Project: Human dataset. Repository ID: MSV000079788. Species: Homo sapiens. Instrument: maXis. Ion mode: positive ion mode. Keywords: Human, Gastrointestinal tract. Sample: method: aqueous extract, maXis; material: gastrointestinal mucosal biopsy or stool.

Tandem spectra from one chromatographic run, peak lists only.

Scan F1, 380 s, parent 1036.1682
• 110.0713   637
• 120.0797   808
• 121.0837   270
• 129.1017   899
• 136.0786   339
• 138.0523   298
• 153.0985   420
• 159.0903   639
• 169.0963   296
• 186.1254   265
• 199.1118   262
• 226.0834   359
• 243.1105   449
• 261.0892   999
• 279.1140   283
• 286.1058   260
• 341.1414   326
• 347.2265   563
• 360.1588   347
• 377.1696   367
• 475.2880   568
• 482.7432   280
• 558.2189   492
• 574.3561   477
• 599.3055   265
• 602.2969   270
• 806.4343   319
• 866.4498   301

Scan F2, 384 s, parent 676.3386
• 104.0527   720
• 120.0803   156
• 129.1013   578
• 146.0594   164
• 159.0896   195
• 188.0692   932
• 189.0776   129
• 200.1033   122
• 203.1200   320
• 205.0954   672
• 217.0809   544
• 242.1841   224
• 245.0949   999
• 246.0965   151
• 276.1298   229
• 277.1176   146
• 316.1625   150
• 336.1535   122
• 344.1623   459
• 345.1637   115
• 364.1481   409
• 370.2438   105
• 413.1818   246
• 431.1965   159
• 532.2864   302
• 542.2310   194
• 560.2379   114
• 645.3719   114

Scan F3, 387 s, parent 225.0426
• 96.9370   53
• 118.9994   57
• 133.0140   61
• 137.0083   51
• 138.9897   42
• 151.0223   56
• 162.9690   59
• 178.9645   49
• 180.9783   50
• 181.9832   51
• 188.9864   42
• 189.0253   66
• 190.9996   642
• 192.0003   236
• 192.9954   114
• 193.9964   54
• 196.9727   93
• 199.9916   43
• 207.0320   464
• 207.0667   44
• 208.0314   200
• 209.0102   755
• 210.0120   284
• 211.0090   141
• 212.0102   89
• 214.0048   38
• 214.9850   46
• 225.0414   999

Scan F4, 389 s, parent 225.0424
• 76.0919   29
• 133.0121   51
• 137.0056   56
• 150.9320   31
• 151.0215   109
• 152.0222   34
• 164.9869   114
• 178.9659   52
• 180.9821   40
• 189.0213   28
• 191.0004   610
• 192.0008   201
• 192.9999   151
• 194.9952   85
• 196.9744   45
• 206.9941   28
• 207.0315   416
• 208.0319   201
• 209.0108   690
• 210.0106   261
• 211.0106   128
• 214.9840   50
• 225.0424   999

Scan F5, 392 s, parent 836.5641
• 110.0690   269
• 119.0460   209
• 120.0806   848
• 129.1018   999
• 136.0738   594
• 157.0971   237
• 159.0921   310
• 171.0743   195
• 187.1076   284
• 209.1367   228
• 215.1369   232
• 220.1040   217
• 226.1540   379
• 227.1021   261
• 235.1058   353
• 237.1320   429
• 243.1362   188
• 286.1332   202
• 314.1730   186
• 318.1793   199
• 356.2305   221
• 357.1909   177
• 383.1882   200
• 502.2202   197
• 569.2445   192
• 688.0381   176
• 688.3799   206
• 787.1386   209

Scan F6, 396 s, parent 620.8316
• 245.9368   44
• 269.9365   45
• 289.9440   65
• 290.9263   42
• 291.9370   45
• 292.9214   43
• 329.9578   43
• 331.9514   137
• 333.9479   52
• 351.9590   95
• 353.9526   49
• 391.9716   44
• 393.9700   195
• 395.9635   46
• 413.9749   163
• 415.9719   158
• 455.9837   192
• 457.9817   58
• 475.9913   226
• 477.9875   291
• 478.9849   53
• 540.0047   999
• 541.0084   96
• 558.0139   254
• 559.0172   45

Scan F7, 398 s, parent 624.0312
• 477.9877   50
• 540.0049   137
• 622.0292   999

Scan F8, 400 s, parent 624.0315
• 477.9879   51
• 540.0048   121
• 558.0154   43
• 622.0292   999

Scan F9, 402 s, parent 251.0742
• 102.9903   41
• 111.9986   42
• 121.0025   43
• 130.0081   105
• 139.0143   125
• 149.0227   999
• 150.0252   150
• 163.0072   41
• 166.9787   72
• 167.9957   153
• 176.0087   40
• 177.0000   75
• 179.9977   65
• 181.0117   69
• 182.9756   43
• 186.0054   138
• 189.0214   44
• 190.9754   48
• 195.0114   170
• 198.9687   51
• 202.9965   72
• 204.0164   65
• 204.9595   44
• 207.0308   71
• 220.9512   87
• 225.0397   53
• 238.9613   49
• 243.0534   56

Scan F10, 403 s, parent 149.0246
• 59.8955   24
• 77.0643   24
• 93.0332   146
• 94.0372   26
• 104.0233   28
• 111.0431   29
• 121.0282   572
• 122.0316   128
• 123.0277   41
• 149.0228   999

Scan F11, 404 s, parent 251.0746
• 121.0048   79
• 121.0275   74
• 130.0072   113
• 139.0151   41
• 148.9667   75
• 149.0226   999
• 150.0259   100
• 156.9932   43
• 166.9775   107
• 167.9886   47
• 177.0527   52
• 178.9785   53
• 193.9910   95
• 195.0097   145
• 202.9993   70
• 204.9587   54
• 220.9503   71
• 223.0041   86
• 225.0423   41
• 238.9609   98

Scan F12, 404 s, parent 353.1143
• 93.9885   45
• 102.9936   85
• 111.9988   74
• 121.0041   86
• 130.0090   112
• 139.0141   59
• 149.0226   182
• 167.9960   230
• 177.0014   310
• 186.0066   511
• 195.0125   999
• 204.0174   308
• 207.0318   53
• 209.0271   75
• 214.0374   50
• 223.0429   134
• 233.0115   44
• 251.0220   54
• 269.0322   46

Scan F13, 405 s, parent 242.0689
• 92.0292   126
• 93.9870   198
• 102.9934   249
• 111.9960   205
• 121.0047   204
• 121.0316   100
• 130.0091   773
• 139.0157   222
• 149.0215   999
• 150.0246   161
• 158.0120   105
• 159.0180   195
• 162.9651   146
• 163.0020   105
• 163.0234   116
• 167.0280   103
• 172.0053   166
• 174.0250   103
• 177.0028   147
• 179.0034   138
• 181.0161   198
• 186.0100   575
• 189.0206   161
• 195.0131   529
• 196.0104   143
• 204.0131   199
• 207.0343   211
• 229.0136   135

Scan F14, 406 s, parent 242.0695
• 93.9899   177
• 102.9916   228
• 111.8407   118
• 112.0011   362
• 121.0088   225
• 130.0082   709
• 132.0051   122
• 135.0162   125
• 139.0140   342
• 144.9975   172
• 149.0227   999
• 150.0285   283
• 158.0135   115
• 172.0104   295
• 177.0005   203
• 179.0014   189
• 181.0170   172
• 186.0045   245
• 187.0216   125
• 189.0222   333
• 193.0222   129
• 195.0108   559
• 196.0203   127
• 203.9911   130
• 204.0163   295
• 206.0147   125
• 207.0357   196
• 225.0419   137

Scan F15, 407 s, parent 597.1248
• 149.0231   49
• 207.0348   67
• 225.0436   59
• 233.0107   143
• 243.0547   52
• 251.0209   158
• 269.0318   140
• 281.0486   529
• 282.0522   79
• 299.0599   999
• 300.0629   134
• 317.0697   284
• 318.0728   65
• 393.0465   101

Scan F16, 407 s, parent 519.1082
• 149.0224   238
• 189.0215   268
• 207.0335   479
• 208.0349   139
• 223.0468   190
• 225.0414   694
• 226.0424   136
• 233.0112   814
• 234.0203   186
• 243.0539   261
• 249.1033   106
• 251.0219   791
• 251.0659   100
• 252.0291   132
• 253.0276   134
• 269.0323   998
• 269.0938   114
• 270.0337   102
• 287.0442   285
• 297.0207   653
• 315.0294   999
• 316.0316   214
• 317.0269   357
• 325.0553   152
• 333.0397   420
• 334.0428   113
• 335.0402   254
• 336.0330   187

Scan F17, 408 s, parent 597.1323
• 207.0333   64
• 225.0461   61
• 233.0147   129
• 243.0515   40
• 251.0256   192
• 269.0367   151
• 270.0421   50
• 281.0531   692
• 282.0560   53
• 283.0537   57
• 287.0457   59
• 299.0635   999
• 300.0664   183
• 317.0740   295
• 318.0779   58
• 375.0409   148
• 393.0536   161
• 394.0537   55

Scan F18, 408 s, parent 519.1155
• 133.9829   94
• 144.9954   134
• 149.0256   271
• 189.0237   151
• 207.0356   580
• 208.0385   144
• 214.0458   92
• 225.0469   639
• 233.0162   643
• 234.0166   92
• 243.0278   107
• 243.0551   443
• 251.0254   887
• 252.0322   115
• 269.0372   956
• 270.0409   211
• 285.0171   84
• 287.0457   205
• 297.0225   807
• 298.0276   104
• 299.0186   267
• 300.0188   85
• 315.0354   999
• 317.0331   169
• 319.0305   89
• 333.0469   571
• 334.0493   111
• 335.0381   111

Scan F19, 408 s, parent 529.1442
• 149.0249   138
• 151.9739   53
• 163.0056   47
• 177.0533   57
• 189.0253   163
• 202.0284   48
• 207.0347   164
• 223.0474   74
• 225.0450   171
• 233.0155   432
• 233.0536   65
• 243.0569   213
• 244.0607   80
• 251.0261   500
• 269.0366   586
• 270.0385   74
• 287.0443   60
• 307.0529   857
• 308.0547   235
• 309.1632   49
• 324.0133   47
• 325.0623   999
• 326.0685   218
• 327.0715   53
• 328.0494   48
• 343.0755   63
• 392.0792   59
• 400.0663   47

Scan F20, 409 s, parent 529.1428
• 105.0368   54
• 149.0264   208
• 166.0881   53
• 189.0227   206
• 190.9753   54
• 192.1115   57
• 204.0163   64
• 207.0355   241
• 217.0894   59
• 225.0439   390
• 225.0781   92
• 233.0142   450
• 235.0055   65
• 237.0453   87
• 243.0229   53
• 243.0584   116
• 245.0798   77
• 251.0251   467
• 252.0240   133
• 253.0318   59
• 269.0370   455
• 270.0426   157
• 280.9772   53
• 287.0439   111
• 307.0508   940
• 308.0540   246
• 325.0628   999
• 326.0658   100

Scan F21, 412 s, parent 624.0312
• 477.9887   58
• 540.0053   115
• 558.0153   42
• 622.0291   999

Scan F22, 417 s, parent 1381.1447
• 120.0798   999
• 129.1038   654
• 136.0735   846
• 143.1149   326
• 147.0766   207
• 152.0580   241
• 183.1471   220
• 189.1235   225
• 191.1202   358
• 226.1234   216
• 246.1421   383
• 284.1218   571
• 320.1641   239
• 344.1590   218
• 409.2073   248
• 482.1954   221
• 504.2668   272
• 542.2287   347
• 560.2401   293
• 631.8192   250
• 656.3419   283
• 707.3079   275
• 731.1371   248
• 767.9008   452
• 912.4724   209
• 1076.5365   209
• 1216.6741   214
• 1375.5244   239

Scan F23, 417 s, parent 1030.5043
• 104.0521   194
• 120.0798   472
• 130.0644   186
• 130.0854   151
• 147.1119   282
• 159.0910   999
• 233.1640   214
• 244.0930   229
• 245.0940   819
• 246.1792   239
• 261.1576   217
• 344.1631   592
• 347.2282   467
• 413.1841   207
• 431.1958   147
• 475.2863   526
• 476.2905   282
• 542.2275   320
• 560.2378   182
• 574.3539   281
• 574.7919   157
• 667.3320   217
• 707.3046   255
• 737.4175   266
• 740.8639   148
• 820.3864   142
• 866.4608   173
• 994.5134   168

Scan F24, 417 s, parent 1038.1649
• 104.0514   449
• 120.0811   137
• 129.1010   318
• 136.0732   141
• 138.0540   150
• 147.1129   398
• 159.0884   288
• 203.1209   142
• 244.0918   125
• 245.0938   999
• 246.0951   125
• 246.1814   143
• 298.1358   110
• 316.1664   185
• 318.1451   135
• 344.1627   546
• 345.1659   132
• 347.2274   218
• 364.1425   195
• 373.1341   119
• 413.1841   263
• 431.2009   162
• 475.2906   150
• 476.2921   122
• 542.2254   349
• 574.3539   114
• 707.3081   173
• 1038.1615   293

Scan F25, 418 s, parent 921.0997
• 101.0725   216
• 104.0544   346
• 120.0781   276
• 121.0799   171
• 129.0997   534
• 130.0485   462
• 136.0752   280
• 147.0750   999
• 159.0922   521
• 187.0867   157
• 244.0904   243
• 245.0907   240
• 246.1447   429
• 325.1770   170
• 339.2361   166
• 345.1725   166
• 369.1400   267
• 371.2216   155
• 413.1812   197
• 413.1925   170
• 431.1990   151
• 447.1852   180
• 472.2344   193
• 560.2421   307
• 667.3380   164
• 707.3066   150
• 708.3090   173
• 735.8803   159

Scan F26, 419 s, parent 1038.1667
• 104.0525   999
• 120.0838   204
• 129.1019   547
• 136.0719   424
• 159.0928   315
• 185.1613   199
• 195.0968   197
• 213.1219   194
• 227.0627   361
• 237.1128   197
• 245.0946   588
• 300.1449   209
• 316.1649   235
• 344.1625   479
• 345.1757   346
• 347.2361   209
• 405.1777   199
• 413.1840   293
• 414.1859   285
• 458.2686   202
• 543.2302   220
• 633.7978   197
• 661.3423   285
• 671.2877   194
• 737.8446   252
• 761.3928   212
• 820.3814   240
• 1038.1667   449

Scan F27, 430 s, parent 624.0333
• 477.9880   46
• 540.0055   110
• 558.0171   43
• 622.0295   999

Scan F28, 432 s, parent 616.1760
• 135.8418   27
• 149.0235   21
• 151.1131   24
• 173.1320   21
• 221.0229   25
• 245.0723   32
• 253.0685   22
• 276.1753   22
• 287.2151   25
• 337.2072   22
• 348.8700   24
• 383.1781   21
• 410.0213   22
• 447.5047   22
• 498.1500   47
• 517.2766   38
• 540.0027   26
• 555.1671   49
• 556.1645   22
• 557.1608   366
• 557.2518   33
• 558.1656   165
• 559.1663   52
• 560.1588   22
• 561.5262   21
• 593.3301   23
• 614.1764   86
• 616.1748   999

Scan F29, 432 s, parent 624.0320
• 477.9881   53
• 540.0048   112
• 622.0294   999

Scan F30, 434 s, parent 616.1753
• 498.1488   24
• 555.1647   21
• 557.1617   363
• 558.1655   121
• 559.1677   27
• 614.1785   57
• 616.1760   999

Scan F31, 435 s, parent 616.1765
• 498.1476   34
• 555.1674   23
• 557.1622   409
• 558.1655   132
• 559.1677   26
• 614.1799   51
• 616.1760   999

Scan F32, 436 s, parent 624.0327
• 477.9877   51
• 540.0053   120
• 558.0150   41
• 622.0289   999

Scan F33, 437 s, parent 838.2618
• 120.0805   57
• 614.1777   55
• 616.1754   999
• 617.1794   408
• 618.1804   128

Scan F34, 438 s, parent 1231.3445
• 120.0803   115
• 146.1019   55
• 183.1113   56
• 189.1184   101
• 231.0983   67
• 245.0790   54
• 257.1577   51
• 280.1644   64
• 284.1231   58
• 326.1747   58
• 498.1504   117
• 499.1530   57
• 524.1348   60
• 571.1806   167
• 572.1793   177
• 574.7830   57
• 613.1650   51
• 614.1768   115
• 615.1682   999
• 616.1705   473
• 617.1717   149
• 646.0667   52
• 653.0985   53
• 657.1229   51
• 752.4129   50
• 901.5462   68
• 1229.3480   71
• 1231.3379   337

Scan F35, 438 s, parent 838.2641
• 557.1611   47
• 614.1780   62
• 615.1826   54
• 616.1741   999
• 616.2513   43
• 617.1770   380
• 618.1783   106

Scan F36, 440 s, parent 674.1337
• 110.0730   384
• 129.0999   133
• 136.0699   184
• 171.0928   124
• 195.0822   123
• 245.0772   143
• 299.0616   169
• 358.1723   126
• 360.0444   123
• 393.9611   124
• 407.1245   130
• 430.2079   123
• 517.2725   124
• 521.1371   320
• 523.0433   118
• 539.9941   118
• 557.1621   252
• 558.1608   225
• 582.0208   138
• 594.1695   250
• 608.5722   118
• 616.1707   999
• 616.2618   162
• 617.1817   525
• 618.1887   268
• 640.1658   126
• 656.1641   396
• 657.1597   124

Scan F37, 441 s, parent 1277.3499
• 102.0521   123
• 110.0699   205
• 120.0799   185
• 136.0742   120
• 217.0779   100
• 245.0769   158
• 284.1254   184
• 376.2025   105
• 476.7549   96
• 526.7502   97
• 571.1771   247
• 572.1711   124
• 597.1624   123
• 599.5829   94
• 600.9612   111
• 615.1677   999
• 616.1761   498
• 616.2770   110
• 617.1761   141
• 628.9678   98
• 650.6474   100
• 673.3544   98
• 677.6061   103
• 738.8383   116
• 773.8002   98
• 1231.3423   527
• 1232.3563   251
• 1233.3420   191

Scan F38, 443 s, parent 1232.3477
• 101.0884   129
• 110.0712   196
• 120.0793   274
• 129.1011   178
• 136.0733   198
• 181.1021   138
• 227.0626   132
• 245.0851   272
• 286.0709   140
• 338.2372   129
• 340.1958   129
• 379.7151   132
• 491.6828   132
• 522.2977   134
• 554.7497   125
• 571.1816   203
• 611.6651   138
• 615.1683   999
• 616.1716   350
• 617.1753   174
• 647.8007   150
• 719.3847   143
• 762.9562   134
• 795.0775   130
• 1031.3468   134
• 1171.8400   156
• 1174.6315   150
• 1232.3439   210

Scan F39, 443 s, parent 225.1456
• 121.0283   135
• 149.0226   999
• 150.0260   194

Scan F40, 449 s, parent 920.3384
• 102.0534   365
• 120.0800   817
• 129.1008   689
• 136.0755   999
• 156.0461   241
• 157.1320   276
• 171.1123   275
• 183.1471   421
• 185.1262   284
• 195.1142   225
• 204.1302   244
• 211.1431   301
• 217.0635   310
• 217.1335   230
• 221.1272   225
• 234.1244   307
• 242.1495   412
• 244.0923   280
• 258.1044   298
• 282.1776   217
• 284.1943   429
• 315.1258   233
• 326.1720   433
• 357.1752   240
• 428.2102   260
• 454.2309   297
• 631.3352   224
• 794.4012   371

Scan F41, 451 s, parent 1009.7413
• 110.0691   182
• 114.0541   215
• 120.0795   999
• 129.1020   529
• 136.0750   919
• 137.0793   174
• 157.1305   200
• 183.1510   397
• 185.1273   185
• 199.0724   172
• 201.1186   183
• 204.1354   212
• 217.0638   228
• 242.1492   257
• 244.0908   274
• 284.1930   277
• 313.1831   277
• 314.1156   339
• 315.1297   419
• 326.1699   428
• 346.1776   177
• 428.2151   340
• 454.2289   291
• 591.2722   174
• 631.3393   329
• 794.4018   502
• 907.4904   436
• 908.5041   187

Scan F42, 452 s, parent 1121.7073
• 120.0792   746
• 129.1011   999
• 136.0746   482
• 183.1484   494
• 185.1285   245
• 204.1341   460
• 211.1470   253
• 221.1265   276
• 242.1490   277
• 244.0934   638
• 284.1945   260
• 314.1152   368
• 315.1295   560
• 317.2190   237
• 326.1686   510
• 355.2300   246
• 427.1974   228
• 454.2328   250
• 517.2947   277
• 525.2693   251
• 542.2327   243
• 631.3370   528
• 794.3991   635
• 795.3985   258
• 907.4855   302
• 908.4913   363
• 1020.5687   299
• 1091.6028   284

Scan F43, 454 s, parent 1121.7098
• 120.0805   334
• 129.1008   380
• 136.0752   554
• 157.1321   224
• 173.0733   380
• 183.1477   595
• 204.1329   556
• 242.1488   205
• 244.0915   278
• 249.1236   275
• 314.1164   572
• 315.1290   276
• 326.1696   999
• 355.2337   208
• 426.2661   216
• 428.2088   253
• 429.1824   276
• 454.2223   251
• 454.2933   201
• 517.2997   205
• 525.2660   339
• 591.2792   269
• 631.3392   356
• 741.3141   239
• 794.4022   418
• 907.4839   280
• 1020.5663   267
• 1091.6067   427

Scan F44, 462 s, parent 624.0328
• 477.9890   53
• 540.0052   129
• 558.0143   44
• 622.0294   999

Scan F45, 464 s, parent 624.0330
• 477.9882   59
• 540.0050   136
• 622.0296   999

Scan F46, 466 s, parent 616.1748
• 178.0575   27
• 200.1368   23
• 201.0518   24
• 201.1307   25
• 202.0621   26
• 234.0891   23
• 253.0083   27
• 262.9692   25
• 311.1049   27
• 326.9276   23
• 329.0912   26
• 366.1499   26
• 410.1018   24
• 466.9834   24
• 485.1287   36
• 493.9952   29
• 498.1504   33
• 499.1540   28
• 529.2347   23
• 540.0026   24
• 557.1627   401
• 558.1666   87
• 559.1690   31
• 559.6530   34
• 576.2993   27
• 614.1835   100
• 614.2479   23
• 616.1750   999

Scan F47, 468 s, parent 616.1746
• 153.1107   28
• 197.8571   30
• 239.0572   34
• 249.2943   32
• 254.1922   30
• 278.0854   30
• 290.0010   31
• 290.9123   28
• 437.1920   80
• 466.8587   40
• 475.2367   30
• 475.9892   44
• 480.0806   34
• 498.1421   37
• 498.5561   30
• 499.1465   31
• 516.1378   36
• 536.7791   32
• 539.7537   31
• 544.2888   33
• 555.1718   43
• 556.1678   39
• 557.1586   471
• 557.2313   30
• 558.1641   162
• 559.1658   65
• 614.1805   73
• 616.1748   999

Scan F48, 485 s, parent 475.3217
• 135.0807   99
• 136.9283   101
• 162.9156   177
• 176.9797   96
• 184.0613   96
• 217.0485   102
• 225.0472   126
• 239.9248   89
• 246.0847   92
• 266.1150   92
• 269.1229   101
• 281.3068   101
• 291.8217   92
• 292.9263   92
• 305.9551   89
• 319.1920   101
• 319.7576   89
• 321.1223   101
• 333.1532   91
• 334.8897   105
• 339.2159   125
• 359.2150   96
• 360.8947   128
• 363.2498   99
• 368.1877   96
• 371.1382   94
• 417.7249   92
• 475.3231   999

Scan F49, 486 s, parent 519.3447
• 104.1025   80
• 109.1037   84
• 139.9852   76
• 170.0077   87
• 175.9465   82
• 184.0732   599
• 191.0168   83
• 203.0126   80
• 211.9829   80
• 223.0934   82
• 225.0394   90
• 240.2605   102
• 245.0755   98
• 265.1269   84
• 269.0251   114
• 301.0688   79
• 331.2041   83
• 333.0951   80
• 340.8856   102
• 359.8294   86
• 378.9216   92
• 380.3585   82
• 419.2782   78
• 433.2434   90
• 438.3224   83
• 457.0456   86
• 460.2767   80
• 519.3475   999

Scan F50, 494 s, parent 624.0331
• 477.9873   54
• 540.0049   115
• 622.0292   999

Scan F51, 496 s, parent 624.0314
• 393.9683   43
• 477.9873   62
• 540.0046   141
• 558.0142   45
• 622.0289   999
